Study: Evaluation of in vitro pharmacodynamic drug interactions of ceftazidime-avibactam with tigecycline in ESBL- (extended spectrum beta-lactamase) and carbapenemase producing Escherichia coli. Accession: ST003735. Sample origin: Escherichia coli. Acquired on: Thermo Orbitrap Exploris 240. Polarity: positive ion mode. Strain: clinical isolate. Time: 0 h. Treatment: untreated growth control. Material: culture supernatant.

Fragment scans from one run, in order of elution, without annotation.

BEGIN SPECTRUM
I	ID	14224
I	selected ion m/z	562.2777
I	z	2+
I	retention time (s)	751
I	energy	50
mz	rel_int (%)
127.087	100
141.102	41
143.082	36
147.356	40
155.081	35
164.789	37
198.485	41
222.623	30
228.411	84
294.405	46
413.680	40
811.415	71
882.445	42
1042.245	37
END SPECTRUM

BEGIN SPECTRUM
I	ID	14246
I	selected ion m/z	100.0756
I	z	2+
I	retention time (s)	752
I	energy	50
mz	rel_int (%)
45.712	1
47.055	1
47.989	1
49.838	1
55.054	3
55.070	1
56.049	17
72.080	1
82.065	2
100.076	100
END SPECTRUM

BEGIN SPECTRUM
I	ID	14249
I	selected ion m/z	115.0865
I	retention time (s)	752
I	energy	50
mz	rel_int (%)
70.065	100
115.087	10
END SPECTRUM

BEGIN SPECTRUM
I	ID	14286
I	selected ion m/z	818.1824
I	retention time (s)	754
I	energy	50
mz	rel_int (%)
126.524	11
137.462	12
146.204	11
146.528	10
162.371	10
196.617	11
228.319	11
228.368	20
228.419	100
228.472	24
228.516	15
267.045	11
419.148	11
580.881	10
END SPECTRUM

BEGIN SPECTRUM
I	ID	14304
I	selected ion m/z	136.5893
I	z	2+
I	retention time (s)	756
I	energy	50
mz	rel_int (%)
60.055	12
70.065	100
71.069	2
91.054	5
98.060	2
116.070	8
130.098	2
158.092	3
175.119	14
228.418	11
END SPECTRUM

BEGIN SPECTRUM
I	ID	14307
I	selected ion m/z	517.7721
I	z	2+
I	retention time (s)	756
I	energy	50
mz	rel_int (%)
112.014	17
122.539	16
125.069	14
127.087	50
129.102	32
131.081	16
147.114	24
171.077	42
228.410	100
244.166	42
268.139	26
284.038	19
301.185	26
308.136	38
368.201	22
396.193	24
496.970	17
517.772	44
538.269	21
566.269	65
605.931	15
639.354	22
706.363	58
791.378	36
889.912	17
END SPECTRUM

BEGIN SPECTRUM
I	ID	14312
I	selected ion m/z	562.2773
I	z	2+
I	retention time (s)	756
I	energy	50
mz	rel_int (%)
127.086	33
141.102	17
142.263	12
155.082	15
170.725	10
228.395	19
228.425	100
441.514	11
478.469	11
811.402	25
882.440	20
1020.551	12
END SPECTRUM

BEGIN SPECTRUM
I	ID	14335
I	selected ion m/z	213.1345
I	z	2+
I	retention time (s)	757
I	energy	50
mz	rel_int (%)
56.050	4
60.056	7
69.070	3
70.065	22
72.081	3
83.060	20
86.096	27
87.100	3
93.044	12
110.071	100
111.075	9
112.087	2
115.087	2
116.071	7
130.097	3
156.113	3
158.093	4
175.119	17
228.424	9
288.202	9
289.206	3
END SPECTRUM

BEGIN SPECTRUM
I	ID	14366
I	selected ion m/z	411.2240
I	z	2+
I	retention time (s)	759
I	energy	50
mz	rel_int (%)
100.656	4
101.071	24
101.108	5
107.048	5
119.049	9
121.065	6
129.102	35
130.086	48
135.068	7
136.076	89
147.113	48
174.092	17
192.103	18
193.097	6
228.409	65
228.440	11
236.965	5
237.124	100
310.177	16
312.415	5
411.225	15
END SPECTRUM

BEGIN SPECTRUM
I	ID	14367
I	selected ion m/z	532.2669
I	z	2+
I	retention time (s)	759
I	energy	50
mz	rel_int (%)
115.087	14
127.050	18
127.087	27
151.021	11
155.082	16
162.812	13
168.301	12
171.077	14
175.119	13
228.402	100
228.434	91
554.306	29
621.937	13
625.344	20
722.396	18
779.420	13
781.412	13
892.464	18
933.104	13
END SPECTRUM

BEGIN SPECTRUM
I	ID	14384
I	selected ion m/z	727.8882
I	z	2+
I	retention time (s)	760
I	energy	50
mz	rel_int (%)
171.077	32
228.399	44
228.429	100
553.067	15
655.338	17
727.886	86
767.293	19
781.487	18
1079.564	21
END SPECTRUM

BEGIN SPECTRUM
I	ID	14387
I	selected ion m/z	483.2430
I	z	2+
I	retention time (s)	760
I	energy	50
mz	rel_int (%)
101.930	14
105.042	12
115.087	13
126.586	12
134.005	11
134.071	14
141.103	12
172.919	13
190.487	12
228.418	100
379.455	12
653.340	33
654.216	13
724.373	23
END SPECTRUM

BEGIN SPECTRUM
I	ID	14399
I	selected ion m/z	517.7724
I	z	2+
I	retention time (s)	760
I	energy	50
mz	rel_int (%)
112.088	33
127.087	52
129.102	71
171.077	40
227.824	26
228.404	100
228.434	55
244.166	35
308.136	31
517.774	49
566.271	32
791.392	46
823.115	34
857.587	30
END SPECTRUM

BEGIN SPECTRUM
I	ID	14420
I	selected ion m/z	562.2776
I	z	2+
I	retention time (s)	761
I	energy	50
mz	rel_int (%)
205.062	14
228.402	100
228.434	77
719.462	11
END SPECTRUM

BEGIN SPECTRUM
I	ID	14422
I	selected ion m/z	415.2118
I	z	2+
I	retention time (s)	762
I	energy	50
mz	rel_int (%)
95.508	8
117.193	7
126.055	9
129.102	14
189.087	13
228.395	17
228.426	100
613.344	16
738.793	8
END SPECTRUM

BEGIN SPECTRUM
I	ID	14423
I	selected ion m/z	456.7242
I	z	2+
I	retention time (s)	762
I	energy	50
mz	rel_int (%)
96.414	8
106.053	8
127.086	10
129.102	22
147.562	8
187.108	21
228.417	100
433.919	8
END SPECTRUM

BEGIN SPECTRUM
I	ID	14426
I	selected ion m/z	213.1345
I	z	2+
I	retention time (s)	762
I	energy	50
mz	rel_int (%)
56.049	3
60.055	8
69.070	3
70.065	18
72.081	3
83.060	19
86.096	24
93.045	13
110.071	100
112.087	2
115.086	2
116.071	7
130.097	2
156.113	4
158.093	4
175.119	18
213.134	2
228.432	3
288.203	13
END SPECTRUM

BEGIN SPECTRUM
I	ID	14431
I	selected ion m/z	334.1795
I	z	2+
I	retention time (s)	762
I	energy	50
mz	rel_int (%)
84.081	37
85.084	17
86.060	36
109.996	11
116.565	10
127.087	100
129.102	44
130.106	22
131.100	11
153.299	13
155.082	24
171.077	14
175.119	32
187.427	10
206.029	9
213.286	10
228.419	31
402.252	11
496.239	11
513.280	67
514.288	12
END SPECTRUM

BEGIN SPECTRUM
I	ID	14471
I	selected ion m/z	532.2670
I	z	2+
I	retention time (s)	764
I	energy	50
mz	rel_int (%)
114.936	9
124.093	11
214.681	10
228.425	100
257.224	11
383.858	12
476.329	10
554.304	21
558.140	11
579.882	14
625.336	16
722.395	13
779.413	17
END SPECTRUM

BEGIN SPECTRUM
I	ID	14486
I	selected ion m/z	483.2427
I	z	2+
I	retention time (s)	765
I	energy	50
mz	rel_int (%)
127.087	8
228.411	100
302.331	5
596.316	6
653.330	12
724.370	7
END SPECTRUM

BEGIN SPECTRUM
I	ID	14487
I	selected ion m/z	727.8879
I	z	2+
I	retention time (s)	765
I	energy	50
mz	rel_int (%)
171.076	20
228.401	24
228.428	22
727.889	100
END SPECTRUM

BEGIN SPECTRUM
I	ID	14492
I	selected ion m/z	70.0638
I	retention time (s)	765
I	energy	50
mz	rel_int (%)
43.054	1
68.049	1
70.065	100
END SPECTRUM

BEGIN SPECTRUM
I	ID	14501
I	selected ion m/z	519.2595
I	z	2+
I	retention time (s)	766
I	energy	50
mz	rel_int (%)
130.108	8
228.418	100
426.231	7
460.037	8
497.266	10
544.722	8
778.507	8
856.783	8
1008.149	8
END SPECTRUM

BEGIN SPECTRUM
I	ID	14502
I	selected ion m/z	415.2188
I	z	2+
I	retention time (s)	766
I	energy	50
mz	rel_int (%)
87.952	27
147.112	30
179.119	39
180.102	46
228.400	82
228.432	100
287.584	26
371.632	34
420.489	27
END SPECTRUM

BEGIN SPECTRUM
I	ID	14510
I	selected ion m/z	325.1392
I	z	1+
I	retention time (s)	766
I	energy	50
mz	rel_int (%)
84.081	100
87.931	18
130.086	16
157.992	16
END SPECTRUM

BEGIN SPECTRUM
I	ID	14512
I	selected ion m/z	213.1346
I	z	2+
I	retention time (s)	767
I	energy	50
mz	rel_int (%)
56.049	4
58.065	2
60.056	7
69.070	3
70.065	19
72.081	3
83.060	17
86.096	29
93.045	13
110.071	100
111.075	3
112.087	3
115.087	2
116.071	7
121.040	2
130.097	3
156.113	3
158.092	5
175.119	20
178.133	2
223.156	2
228.409	7
288.203	14
END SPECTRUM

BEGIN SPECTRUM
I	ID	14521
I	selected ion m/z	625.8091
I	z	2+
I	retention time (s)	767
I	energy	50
mz	rel_int (%)
155.082	25
196.277	17
228.424	100
301.186	16
324.275	17
641.583	22
END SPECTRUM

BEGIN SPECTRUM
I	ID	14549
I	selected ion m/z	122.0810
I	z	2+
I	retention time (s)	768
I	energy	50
mz	rel_int (%)
56.049	79
57.033	41
69.033	3
70.065	14
74.060	5
84.081	7
86.060	2
87.044	4
104.071	87
122.081	100
228.428	3
END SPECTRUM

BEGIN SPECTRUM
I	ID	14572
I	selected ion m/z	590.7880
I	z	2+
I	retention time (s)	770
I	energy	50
mz	rel_int (%)
127.087	15
228.417	100
303.059	16
943.147	14
END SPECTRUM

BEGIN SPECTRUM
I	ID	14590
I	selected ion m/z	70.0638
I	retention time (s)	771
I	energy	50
mz	rel_int (%)
43.054	1
68.049	1
70.065	100
END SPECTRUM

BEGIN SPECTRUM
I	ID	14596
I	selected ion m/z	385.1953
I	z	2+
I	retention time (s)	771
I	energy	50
mz	rel_int (%)
84.080	16
127.050	12
127.087	17
128.086	10
167.190	11
219.811	11
228.404	100
228.437	54
526.295	14
END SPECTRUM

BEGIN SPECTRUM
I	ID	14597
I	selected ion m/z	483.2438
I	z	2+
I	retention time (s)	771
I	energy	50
mz	rel_int (%)
127.087	9
168.345	8
172.177	10
205.060	8
228.418	100
258.517	8
346.207	8
603.859	8
628.361	8
653.345	12
END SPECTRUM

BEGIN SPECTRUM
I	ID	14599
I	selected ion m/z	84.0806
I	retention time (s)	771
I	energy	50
mz	rel_int (%)
56.049	26
84.081	100
END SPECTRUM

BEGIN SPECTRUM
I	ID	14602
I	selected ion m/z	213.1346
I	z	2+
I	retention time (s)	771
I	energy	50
mz	rel_int (%)
56.050	5
58.065	9
60.056	7
65.032	2
68.049	2
69.070	4
70.065	26
72.081	4
79.682	2
81.045	2
83.060	17
84.044	4
86.096	33
93.044	14
110.071	100
111.075	3
112.087	4
116.070	7
121.039	3
130.098	3
139.123	4
156.113	4
158.093	7
175.119	17
228.417	26
237.868	2
271.177	3
288.204	11
350.104	2
END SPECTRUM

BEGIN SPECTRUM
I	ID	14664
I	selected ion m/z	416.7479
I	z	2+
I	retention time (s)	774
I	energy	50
mz	rel_int (%)
95.060	6
112.087	11
129.102	9
130.086	9
135.580	7
144.025	7
173.129	42
205.532	8
228.395	20
228.427	100
258.157	8
424.641	6
464.148	7
486.272	8
621.468	7
632.375	14
END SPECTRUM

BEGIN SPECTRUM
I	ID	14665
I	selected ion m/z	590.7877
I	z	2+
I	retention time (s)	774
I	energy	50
mz	rel_int (%)
127.087	53
143.081	34
169.099	45
228.404	100
239.169	36
757.254	38
1030.550	40
END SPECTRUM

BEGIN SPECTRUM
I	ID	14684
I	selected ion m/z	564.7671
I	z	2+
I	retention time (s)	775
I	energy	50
mz	rel_int (%)
127.087	12
153.716	9
167.856	8
171.077	15
187.109	18
228.402	100
228.435	77
984.441	11
END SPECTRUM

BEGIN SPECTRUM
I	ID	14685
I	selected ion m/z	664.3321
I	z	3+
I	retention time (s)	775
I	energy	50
mz	rel_int (%)
180.078	18
188.449	14
228.417	100
430.106	18
625.457	14
649.668	21
650.003	40
1342.489	17
END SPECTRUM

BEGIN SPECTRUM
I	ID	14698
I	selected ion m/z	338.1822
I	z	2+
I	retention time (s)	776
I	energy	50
mz	rel_int (%)
80.624	4
84.081	7
88.039	5
91.280	4
95.931	5
98.060	10
107.049	4
110.060	10
112.087	44
115.087	13
116.071	18
119.049	5
130.098	8
136.076	30
138.056	5
140.082	11
156.066	11
157.108	11
158.093	14
165.055	4
175.119	91
216.435	5
228.401	9
228.428	9
232.144	6
250.701	4
258.122	4
275.151	9
278.150	18
279.135	16
295.123	4
304.131	5
321.156	51
338.182	100
492.618	4
END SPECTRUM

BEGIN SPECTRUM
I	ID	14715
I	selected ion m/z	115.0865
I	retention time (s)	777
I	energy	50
mz	rel_int (%)
70.065	100
97.076	3
115.087	11
END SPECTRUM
